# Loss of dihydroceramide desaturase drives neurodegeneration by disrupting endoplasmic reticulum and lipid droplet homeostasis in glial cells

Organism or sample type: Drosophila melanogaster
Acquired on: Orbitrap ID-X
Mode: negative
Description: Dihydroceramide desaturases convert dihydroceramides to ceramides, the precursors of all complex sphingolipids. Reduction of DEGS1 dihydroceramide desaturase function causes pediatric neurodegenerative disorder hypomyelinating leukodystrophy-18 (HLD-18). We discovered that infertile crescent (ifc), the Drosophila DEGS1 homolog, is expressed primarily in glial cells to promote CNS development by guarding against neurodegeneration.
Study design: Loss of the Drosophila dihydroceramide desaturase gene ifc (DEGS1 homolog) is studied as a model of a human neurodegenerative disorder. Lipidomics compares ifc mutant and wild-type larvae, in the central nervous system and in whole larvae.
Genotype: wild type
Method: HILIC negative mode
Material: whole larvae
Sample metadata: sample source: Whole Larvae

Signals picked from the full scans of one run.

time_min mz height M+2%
4.02 149.045 2.6e4 -
4.02 314.101 1.7e4 -
4.02 202.070 1.6e4 -
4.03 132.868 4.1e4 -
4.03 144.045 4.1e4 -
4.03 132.030 2.3e4 -
4.03 135.030 1.9e5 -
4.03 205.083 1.9e5 19
4.03 293.114 1.6e5 -
4.03 145.062 3.8e4 -
4.03 161.057 3.1e4 -
4.03 283.030 2.9e4 -
4.03 117.019 2.1e4 -
4.03 91.030 2.0e4 -
4.03 173.488 1.7e4 -
4.03 217.083 1.6e4 -
4.03 119.035 1.5e4 -
4.03 161.045 1.5e4 -
4.04 259.130 1.5e5 -
4.04 249.062 1.0e5 -
4.04 305.081 7.8e4 -
4.04 131.046 6.2e4 -
4.04 191.020 6.1e4 -
4.04 256.060 5.9e4 -
4.04 319.096 5.3e4 -
4.04 217.108 4.5e4 -
4.04 242.078 4.2e4 -
4.04 171.077 4.0e4 -
4.04 99.020 4.0e4 -
4.04 279.099 3.7e4 -
4.04 260.089 3.6e4 -
4.04 246.110 3.3e4 -
4.04 199.028 2.5e4 -
4.04 316.151 2.5e4 -
4.04 323.098 1.9e4 -
4.04 181.037 1.7e4 -
4.04 125.001 1.5e4 -
4.04 187.061 1.5e4 -
4.04 315.072 1.4e4 -
4.04 251.077 1.3e4 -
4.04 310.097 1.2e4 -
4.05 165.040 7.5e4 -
4.05 232.094 3.3e4 -
4.05 157.052 2.5e4 -
4.05 273.110 1.9e4 -
4.05 96.977 1.8e4 -
4.05 167.023 1.8e4 -
4.05 169.018 1.7e4 -
4.05 146.061 1.7e4 -
4.05 329.029 1.4e4 -
4.06 112.986 5.1e4 -
4.06 225.099 2.7e4 -
4.06 154.026 1.5e4 -
4.07 91.022 8.3e4 -
4.07 99.020 5.1e4 -
4.07 191.056 3.6e4 -
4.07 83.025 8.2e4 -
4.07 88.004 7.0e4 -
4.07 76.970 6.7e4 -
4.07 91.030 3.6e4 -
4.07 215.093 2.8e4 -
4.07 245.114 2.3e4 -
4.08 145.014 1.7e4 -
4.09 95.980 3.9e4 -
4.09 175.072 3.8e4 -
4.09 191.056 3.5e4 -
4.09 98.025 2.8e4 -
4.09 216.099 2.8e4 -
4.09 190.051 2.2e4 -
4.09 201.088 1.6e4 -
4.09 159.031 1.5e4 -
4.10 88.040 1.1e5 -
4.10 76.970 9.8e4 -
4.10 236.079 5.6e4 -
4.10 119.025 3.7e4 -
4.10 150.023 2.2e4 -
4.10 123.045 2.0e4 -
4.10 131.084 1.4e4 -
4.10 190.072 1.2e4 -
4.10 251.115 1.2e4 -
4.11 166.054 6.9e4 -
4.11 91.030 4.9e4 -
4.11 74.025 2.9e4 -
4.12 93.001 2.1e4 -
4.12 192.053 1.6e4 -
4.12 112.052 6.6e4 -
4.12 141.021 2.5e4 -
4.13 91.022 1.0e5 -
4.13 211.001 7.4e4 -
4.13 147.030 4.9e4 -
4.13 98.025 2.9e4 -
4.13 629.289 1.2e4 -
4.14 166.054 8.3e4 -
4.14 173.082 7.0e4 -
4.14 129.019 6.0e4 -
4.14 168.024 4.4e4 -
4.14 200.057 2.8e4 -
4.14 101.024 2.3e4 -
4.14 283.069 2.0e4 -
4.14 254.016 1.8e4 -
4.14 172.958 1.2e4 -
4.16 458.117 2.6e4 -
4.16 299.063 2.4e4 -
4.16 149.045 1.9e4 -
4.16 130.090 1.9e4 -
4.16 242.115 1.5e4 -
4.17 124.015 7.9e4 -
4.17 130.931 2.9e4 -
4.18 96.020 1.6e4 -
4.18 458.118 1.5e4 -
4.19 88.040 7.4e4 -
4.20 91.022 1.1e5 -
4.20 76.970 9.9e4 -
4.20 91.030 5.3e4 -
4.20 141.021 3.6e4 -
4.20 114.936 2.7e4 -
4.22 130.041 1.4e4 -
4.23 336.046 1.4e5 -
4.23 179.056 7.7e4 -
4.23 357.031 4.6e4 -
4.23 97.004 3.9e4 -
4.23 253.218 1.4e4 -
4.23 74.991 1.4e4 -
4.23 118.041 1.2e4 -
4.23 91.022 1.0e5 -
4.23 96.020 5.2e4 -
4.23 173.489 4.9e4 -
4.23 83.763 1.5e4 -
4.23 100.040 1.5e4 -
4.24 503.079 8.0e4 -
4.24 119.025 4.3e4 -
4.24 839.138 2.9e4 -
4.24 924.154 2.5e4 -
4.24 83.763 1.6e4 -
4.24 153.023 1.3e4 -
4.25 671.108 1.3e5 7
4.25 923.152 4.9e4 -
4.25 107.025 2.2e4 -
4.25 166.013 1.5e4 -
4.26 123.007 1.5e4 -
4.26 182.032 5.7e4 -
4.26 139.026 1.5e4 -
4.27 112.052 6.7e4 -
4.27 173.488 4.3e4 -
4.27 155.002 4.0e4 -
4.27 672.112 2.2e4 -
4.27 123.031 1.7e4 -
4.27 924.657 1.4e4 -
4.28 167.027 9.0e4 -
4.28 167.029 5.1e4 -
4.28 243.062 2.8e4 -
4.28 115.076 2.2e4 -
4.28 504.084 1.8e4 -
4.28 109.041 1.5e4 -
4.29 90.010 3.9e4 -
4.32 242.078 2.9e4 -
4.32 166.975 2.7e4 -
4.32 167.017 1.9e5 -
4.32 141.021 2.8e4 -
4.33 76.970 1.1e5 -
4.33 91.022 1.1e5 -
4.33 83.025 7.7e4 -
4.33 74.025 3.3e4 -
4.33 149.047 2.0e4 -
4.33 199.001 1.8e4 -
4.34 98.025 3.0e4 -
4.35 178.051 1.7e5 -
4.35 363.079 8.8e4 -
4.35 83.025 8.4e4 -
4.35 90.010 3.2e4 -
4.35 114.936 2.5e4 -
4.35 227.045 2.2e4 -
4.35 189.003 6.3e4 -
4.35 274.049 5.4e4 -
4.35 91.030 5.3e4 -
4.35 136.943 3.6e4 -
4.35 141.021 3.4e4 -
4.35 197.055 1.3e4 -
4.38 151.061 8.4e4 -
4.38 99.020 7.2e4 -
4.38 97.041 3.9e4 -
4.38 196.054 5.8e4 -
4.38 95.980 4.5e4 -
4.38 233.078 2.2e4 -
4.38 173.489 1.5e4 -
4.39 88.040 8.4e4 -
4.39 304.034 3.8e4 -
4.39 130.931 3.2e4 -
4.39 157.052 2.6e4 -
4.39 143.046 2.3e4 -
4.40 87.009 3.1e4 -
4.40 123.902 3.0e4 -
4.40 171.077 2.1e4 -
4.41 128.035 1.9e5 -
4.41 74.025 3.6e4 -
4.42 413.071 9.8e4 -
4.42 98.025 3.5e4 -
4.42 232.094 1.6e4 -
4.43 168.018 5.0e4 -
4.43 95.980 4.9e4 -
